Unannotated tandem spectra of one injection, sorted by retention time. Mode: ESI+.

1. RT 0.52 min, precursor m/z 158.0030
125.002 100
106.992 41
97.008 44
78.997 8

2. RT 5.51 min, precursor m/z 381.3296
381.330 100
365.299 3
363.320 6
347.288 3
201.861 1
147.023 1
145.043 21
131.027 3
129.048 13
113.017 1
95.016 1

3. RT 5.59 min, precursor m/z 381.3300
381.330 100
365.299 3
363.320 8
347.287 2
147.022 1
145.043 16
131.027 3
129.048 13
113.016 1

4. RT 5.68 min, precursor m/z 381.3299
381.330 100
365.298 4
363.319 5
347.289 2
147.022 1
145.043 20
131.027 2
129.048 14
95.016 1

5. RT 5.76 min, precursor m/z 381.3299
381.330 100
365.297 4
363.319 7
347.288 3
147.022 1
145.043 19
131.027 3
129.048 13
113.017 1

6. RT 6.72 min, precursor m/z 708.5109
663.454 43
609.393 5
607.392 55
553.329 3
551.329 53
497.274 4
496.269 5
495.266 100
439.203 42
383.140 22
327.077 9

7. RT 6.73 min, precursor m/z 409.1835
204.088 26
172.116 100
116.053 88
89.042 5

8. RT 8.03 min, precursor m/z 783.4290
783.431 100
557.419 2
555.222 51
329.028 21
273.180 8
270.986 9

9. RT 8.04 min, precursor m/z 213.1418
213.142 100
197.110 10
195.131 22
179.100 7
147.022 3
145.043 35
131.027 6
129.048 21

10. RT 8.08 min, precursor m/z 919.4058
802.012 5
783.432 100
555.223 43
488.096 5
442.870 7
430.913 9
362.926 6
350.775 5
345.021 9
329.028 8
306.894 10
240.033 5
226.952 44
191.228 5
158.964 29
148.924 5
114.041 5
90.977 28

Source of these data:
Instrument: Q Exactive
Run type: blank
Method: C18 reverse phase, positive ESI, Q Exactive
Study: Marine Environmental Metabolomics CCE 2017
